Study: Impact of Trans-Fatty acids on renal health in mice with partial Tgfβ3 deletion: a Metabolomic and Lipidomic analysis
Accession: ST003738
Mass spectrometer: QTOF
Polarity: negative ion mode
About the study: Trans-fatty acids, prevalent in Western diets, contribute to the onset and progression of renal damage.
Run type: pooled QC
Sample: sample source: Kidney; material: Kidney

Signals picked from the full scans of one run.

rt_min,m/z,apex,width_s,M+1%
9.68,393.172,1.0e3,249,-
9.69,874.587,1.2e3,21,71
9.73,921.598,1.6e3,18,-
9.73,699.123,9.2e2,89,-
9.76,744.048,1.7e3,246,-
9.76,844.487,1.3e3,18,-
9.79,164.929,1.4e3,229,-
9.81,798.528,2.5e3,22,54
9.81,845.489,9.2e2,13,-
9.83,742.503,1.2e3,25,-
9.88,727.118,1.2e3,203,-
9.88,152.899,9.2e2,40,-
9.89,225.916,1.3e3,42,-
9.91,226.998,2.3e3,142,-
9.91,296.992,9.6e2,99,-
9.94,725.122,2.1e3,158,68
9.94,651.104,1.7e3,239,-
9.96,431.046,9.5e2,96,-
9.96,349.127,9.4e2,111,-
9.99,147.965,2.2e3,268,-
9.99,785.147,9.9e2,167,-
10.01,256.992,9.5e2,21,-
10.01,804.071,9.3e2,176,-
10.03,830.555,1.4e3,34,-
10.03,225.004,1.3e3,57,-
10.03,504.066,1.1e3,109,-
10.04,842.546,1.3e3,92,-
10.04,284.987,1.2e3,188,-
10.08,236.948,9.3e2,32,-
10.11,558.233,2.2e3,13,33
10.13,549.338,3.4e3,11,37
10.13,972.588,1.4e3,17,76
10.13,226.967,1.3e3,192,-
10.13,523.338,9.5e2,9,-
10.14,568.262,1.8e3,13,-
10.14,957.511,1.0e3,17,76
10.16,403.049,1.5e3,159,-
10.16,858.595,1.2e3,15,-
10.18,283.009,1.5e3,161,-
10.21,129.880,1.6e3,46,-
10.21,652.102,1.1e3,186,-
10.21,68.996,9.3e2,115,-
10.26,561.338,1.6e3,13,-
10.26,262.912,1.0e3,91,-
10.28,745.048,1.1e3,148,-
10.29,376.951,1.2e3,123,-
10.29,1086.677,1.0e3,13,60
10.33,413.003,1.4e3,240,40
10.33,256.934,1.3e3,44,-
10.34,597.011,1.1e3,232,-
10.34,311.039,9.8e2,146,-
10.36,238.981,9.6e2,169,-
10.39,221.975,9.7e2,24,-
10.41,282.011,2.3e3,174,-
10.41,577.086,1.9e3,182,-
10.41,746.045,1.2e3,248,-
10.44,256.947,1.6e3,5,-
10.48,326.904,1.3e3,248,-
10.48,451.969,1.1e3,160,-
10.49,330.031,1.6e3,139,-
10.49,383.353,1.2e3,24,-
10.49,241.058,9.6e2,29,-
10.51,794.509,3.7e3,14,48
10.51,194.923,1.1e3,190,-
10.53,449.971,2.0e3,162,-
10.53,477.067,9.3e2,164,-
10.56,1084.662,1.6e3,12,76
10.58,1038.656,1.6e3,11,51
10.63,1225.741,1.8e3,12,63
10.63,1271.748,1.1e3,11,67
10.66,357.027,2.4e3,168,-
10.66,868.569,1.6e3,68,-
10.66,239.905,1.4e3,142,-
10.66,672.027,1.2e3,240,-
10.66,402.976,1.1e3,222,-
10.68,301.932,1.7e3,46,-
10.69,327.959,1.0e3,73,-
10.71,819.067,1.5e3,236,-
10.71,778.565,1.1e3,13,-
10.73,295.993,1.7e3,190,-
10.73,294.954,1.3e3,44,-
10.74,521.992,2.6e3,165,-
10.74,850.558,9.3e2,75,-
10.74,467.917,9.2e2,165,-
10.76,448.976,1.6e3,161,-
10.79,129.976,1.9e3,169,-
10.81,742.503,1.8e3,16,53
10.81,598.008,1.1e3,238,-
10.81,239.018,9.3e2,116,-
10.83,719.534,3.1e3,26,46
10.83,801.138,1.6e3,140,-
10.84,193.030,1.4e3,183,-
10.86,798.529,2.8e3,16,50
10.88,742.545,2.6e3,14,48
10.88,990.597,1.1e3,13,67
10.89,876.605,2.8e3,14,65
10.89,799.140,2.3e3,204,-
10.89,104.929,9.7e2,87,-
10.89,242.978,9.5e2,59,-
10.93,281.967,1.0e3,61,-
10.93,377.949,1.0e3,156,-
10.94,740.488,1.7e3,21,-
10.98,800.139,2.1e3,196,-
10.99,429.048,3.6e3,214,40
11.01,503.066,2.3e3,164,-
11.01,430.006,1.7e3,223,-
11.01,226.967,1.5e3,57,-
11.01,844.569,9.5e2,71,-
11.01,292.984,9.3e2,16,-
11.04,820.064,1.7e3,246,-
11.06,846.501,2.1e3,16,54
11.06,256.953,1.7e3,201,-
11.08,1023.665,1.2e3,15,-
11.11,180.917,1.5e3,139,-
11.11,327.957,1.0e3,8,-
11.13,1022.662,2.1e3,12,-
11.13,465.921,1.3e3,240,-
11.13,866.550,1.3e3,51,-
11.14,118.941,9.7e2,91,-
11.18,433.966,9.5e2,117,-
11.19,841.502,2.2e3,22,68
11.23,221.976,1.1e3,14,-
11.24,225.917,1.4e3,73,-
11.26,311.962,1.1e3,145,-
11.28,782.532,2.9e3,50,-
11.31,685.529,2.7e3,26,44
11.31,876.499,1.2e3,31,-
11.33,793.502,2.9e3,32,56
11.33,797.517,1.1e3,26,-
11.34,975.606,1.3e3,16,-
11.34,444.020,1.1e3,196,-
11.36,770.510,2.5e3,49,26
11.36,293.987,2.4e3,244,-
11.36,890.473,1.8e3,26,-
11.36,860.609,1.5e3,18,-
11.36,176.951,1.2e3,53,-
11.36,882.530,1.0e3,34,-
11.38,783.536,1.2e3,40,-
11.38,959.527,1.2e3,12,77
11.39,891.477,2.0e3,32,-
11.39,974.602,1.8e3,17,-
11.39,225.004,1.2e3,67,-
11.41,748.559,1.6e3,29,-
11.43,818.066,2.3e3,240,-
11.43,773.142,1.0e3,178,-
11.44,352.859,2.4e3,78,-
11.44,237.020,1.4e3,161,-
11.44,821.064,1.2e3,240,-
11.48,760.557,2.0e3,11,44
11.48,714.552,1.3e3,12,38
11.51,281.967,9.1e2,20,-
11.53,262.911,9.7e2,53,-
11.54,255.942,1.3e3,164,-
11.56,226.966,1.3e3,68,-
11.59,329.958,1.5e3,156,-
11.61,122.931,1.1e3,38,-
11.61,327.959,9.2e2,39,-
11.63,765.575,1.8e3,23,-
11.63,327.034,1.0e3,180,-
11.66,160.842,1.4e3,169,-
11.68,102.934,2.6e3,287,-
11.68,794.523,1.1e3,17,-
11.68,855.501,1.1e3,21,65
11.69,371.958,9.8e2,136,-
11.74,596.011,1.9e3,238,-
11.76,578.085,1.1e3,172,-
11.78,459.004,3.3e3,246,-
11.78,763.559,2.5e3,25,49
11.78,283.264,1.0e3,167,-
11.81,176.950,1.3e3,11,-
11.81,365.922,1.0e3,32,-
11.81,158.939,9.6e2,14,-
11.81,362.944,9.2e2,130,-
11.83,132.989,9.6e2,10,-
11.84,522.993,1.2e3,172,-
11.86,310.931,1.5e3,189,-
11.88,256.935,1.7e3,117,-
11.89,162.839,1.3e3,139,-
11.89,859.162,1.2e3,196,-
11.91,339.988,2.5e3,247,-
11.93,258.916,9.8e2,62,-
11.94,693.472,1.4e3,19,36
11.94,879.088,9.3e2,196,-
11.98,363.928,1.3e3,161,-
11.99,394.891,1.3e3,160,-
11.99,236.949,9.2e2,73,-
12.01,340.985,1.2e3,247,-
12.03,316.948,1.0e3,148,-
12.03,239.019,9.4e2,37,-
12.06,352.859,2.6e3,36,-
12.06,355.987,1.3e3,239,-
12.06,625.107,9.4e2,228,-
12.08,301.932,1.5e3,157,-
12.08,376.951,1.3e3,48,-
12.08,289.907,1.1e3,60,-
12.09,698.557,1.0e3,9,-
12.11,523.989,1.5e3,162,-
12.11,386.983,1.2e3,248,-
12.14,374.955,2.8e3,160,-
12.14,867.519,2.6e3,33,-
12.14,808.509,1.2e3,28,-
12.16,330.953,1.9e3,163,-
12.16,181.926,1.7e3,167,-
12.16,743.487,1.2e3,36,46
12.16,570.466,1.2e3,20,-
12.18,669.383,1.9e3,18,-
12.18,534.489,1.9e3,12,-
12.19,843.517,2.1e3,36,-
12.21,807.505,2.4e3,29,-
12.21,650.458,1.0e3,17,-
12.23,129.867,1.2e3,131,-
12.23,535.493,1.0e3,7,-
12.24,176.951,1.3e3,28,-
12.24,597.485,1.3e3,18,-
12.24,117.931,1.1e3,192,-
12.24,670.385,1.0e3,18,-
12.26,235.926,3.1e3,270,-
12.26,844.519,1.2e3,23,-
12.28,248.962,2.0e3,156,-
12.29,166.866,1.5e3,159,-
12.29,798.528,1.3e3,20,-
12.29,878.087,1.3e3,186,-
12.29,880.084,1.1e3,107,67
12.29,659.513,1.1e3,8,-
12.33,888.121,1.6e3,152,-
12.33,671.030,1.1e3,244,-
12.33,853.578,1.1e3,78,-
12.34,831.094,1.2e3,292,64
12.36,607.041,2.2e3,252,-
12.38,608.039,1.6e3,249,49
12.38,225.004,1.0e3,29,-
12.38,806.530,9.8e2,43,-
12.39,782.532,2.4e3,19,46
12.39,822.535,2.2e3,25,53
12.39,890.115,1.1e3,110,-
12.39,891.496,9.2e2,18,-
12.41,680.058,3.7e3,258,-
12.41,960.475,3.0e3,26,82
12.41,738.538,2.2e3,28,-
12.41,916.480,1.5e3,30,-
12.41,897.492,1.3e3,25,-
12.41,1051.449,1.2e3,28,52
12.41,963.483,1.1e3,30,-
12.41,221.974,1.1e3,24,-
12.41,814.105,1.0e3,254,74
12.41,984.465,9.8e2,35,-
12.43,951.526,3.0e3,28,57
12.43,265.972,2.3e3,261,-
12.43,847.490,2.1e3,28,-
12.43,764.554,2.0e3,22,-
12.43,842.493,1.4e3,13,-
12.43,805.524,1.2e3,29,-
12.44,945.509,2.1e3,29,79
12.44,1029.467,1.4e3,35,54
12.44,248.964,1.0e3,12,-
12.44,1450.133,9.7e2,14,-
12.46,754.077,3.2e3,293,-
12.46,915.476,3.2e3,25,-
12.46,914.470,2.1e3,23,-
12.46,739.535,2.0e3,25,-
12.46,829.500,1.2e3,24,-
12.46,910.477,9.3e2,26,-
12.48,829.096,3.1e3,276,77
12.48,795.518,2.7e3,34,61
12.48,983.462,2.0e3,29,-
12.48,848.495,1.4e3,18,-
12.48,890.490,1.1e3,32,-
12.48,773.525,1.1e3,35,-
12.49,534.021,1.9e3,246,-
12.49,1028.460,1.4e3,27,-
12.49,906.537,1.3e3,29,50
12.49,1019.512,1.3e3,24,61
12.49,1013.497,1.3e3,27,-
12.49,862.546,1.1e3,20,-
12.49,1050.444,1.0e3,28,-
12.49,598.504,9.4e2,7,-
12.51,755.078,2.0e3,262,-
12.51,568.495,1.7e3,12,-
12.51,682.057,1.5e3,259,55
12.51,417.209,9.8e2,59,-
12.51,837.536,9.5e2,22,-
12.51,740.536,9.3e2,23,-
12.53,982.456,1.8e3,25,-
12.53,863.536,1.4e3,26,-
12.53,950.507,1.1e3,15,-
12.54,818.558,1.1e3,31,-
12.56,780.516,2.4e3,15,49
12.58,86.954,9.9e2,11,-
12.59,772.521,3.1e3,38,-
12.59,775.533,2.0e3,55,-
12.61,949.504,1.9e3,17,-
12.61,242.982,1.1e3,23,-
12.63,842.504,1.1e3,5,-
12.64,901.506,1.3e3,17,57
12.68,460.002,2.1e3,245,-
12.68,770.507,2.0e3,24,-
12.69,925.505,3.4e3,16,52
12.69,804.481,1.7e3,24,-
12.71,993.492,1.1e3,16,58
12.71,805.510,9.5e2,8,-
12.73,294.182,9.9e2,26,-
12.74,841.523,2.5e3,16,61
12.74,957.444,1.2e3,15,-
12.74,258.916,1.0e3,57,-
12.79,238.980,9.8e2,32,-
12.79,164.997,9.3e2,50,-
12.83,150.009,9.7e2,29,-
12.84,341.109,1.1e3,218,-
12.84,202.929,9.9e2,7,-
12.84,818.519,9.8e2,36,-
12.86,370.003,2.3e3,246,34
12.88,401.975,1.0e3,244,-
12.89,352.858,2.5e3,74,-
12.89,221.974,9.4e2,13,-
12.91,159.982,1.3e3,178,-
12.93,805.517,9.2e2,11,-
12.94,68.996,9.4e2,36,-
12.96,310.931,1.1e3,67,-
12.98,806.538,1.6e3,18,-
12.98,889.121,1.1e3,177,-
12.98,142.897,9.8e2,84,-
13.01,670.029,1.5e3,242,-
13.01,326.903,9.6e2,53,-
13.04,198.892,1.0e3,56,-
13.06,256.934,1.6e3,65,-
13.11,916.530,1.0e3,30,67
13.13,768.497,1.2e3,25,-
13.13,794.509,1.1e3,23,-
13.14,854.495,1.9e3,22,79
13.14,248.962,1.7e3,72,-
13.14,256.994,9.4e2,8,-
13.16,788.524,2.8e3,39,-
13.16,117.931,1.0e3,50,-
13.19,793.503,2.2e3,21,-
13.19,694.481,1.7e3,17,-
13.21,899.563,1.8e3,25,41
13.21,797.534,1.1e3,38,70
13.21,288.910,1.0e3,63,-
13.23,813.490,1.3e3,27,-
13.23,262.912,9.4e2,93,-
13.23,689.557,9.2e2,17,-
13.24,533.022,2.4e3,250,-
13.24,869.538,2.2e3,43,48
13.24,812.541,1.2e3,35,60
13.24,473.400,1.1e3,50,-
13.24,832.544,1.1e3,33,-
13.26,898.559,3.0e3,23,-
13.26,689.496,1.5e3,25,-
13.26,160.842,1.2e3,70,-
13.26,162.839,1.1e3,69,-
13.26,98.939,1.1e3,190,-
13.26,255.942,1.0e3,51,-
13.28,875.153,1.5e3,111,-
13.28,243.890,1.3e3,96,-
13.28,927.518,9.9e2,21,-
13.31,873.159,1.8e3,98,-
13.31,877.532,1.3e3,7,-
13.31,221.975,1.1e3,15,-
13.31,129.976,1.0e3,47,-
13.31,943.549,9.8e2,31,-
13.33,129.867,1.0e3,66,-
13.33,954.101,1.0e3,61,-
13.33,129.880,9.7e2,55,-
13.34,688.492,3.3e3,26,-
13.34,751.585,2.0e3,20,-
13.34,765.521,1.2e3,18,-
13.36,907.533,3.1e3,26,-
13.38,841.561,9.6e2,19,-
13.39,219.968,1.9e3,254,-
13.41,942.546,1.7e3,24,-
13.41,895.596,1.3e3,14,54
13.41,626.474,1.2e3,13,-
13.43,652.475,3.6e3,13,41
13.43,664.448,3.2e3,12,42
13.43,749.415,1.3e3,11,-
13.43,159.894,1.2e3,134,-
13.43,668.449,1.1e3,10,-
13.43,236.948,9.9e2,30,-
13.44,821.535,2.5e3,22,57
13.44,661.369,2.1e3,10,38
13.44,874.153,1.8e3,92,-
13.44,679.433,1.2e3,12,-
13.44,442.973,9.4e2,40,-
13.46,61.989,9.8e2,16,-
13.48,951.520,3.2e3,23,52
13.48,894.083,2.1e3,84,-
13.48,828.487,1.4e3,22,-
13.48,1019.507,9.8e2,29,-
13.49,829.487,1.2e3,15,-
13.49,1011.534,9.8e2,12,-
13.49,137.899,9.5e2,18,-
13.49,233.861,9.3e2,100,-
13.53,681.059,1.9e3,259,-
13.53,1112.729,9.6e2,9,-
13.54,761.578,2.8e3,21,-
13.54,262.859,1.0e3,44,-
13.54,122.931,9.3e2,69,-
13.56,199.900,2.2e3,265,-
13.56,895.083,1.2e3,86,80
13.56,953.503,1.2e3,35,-
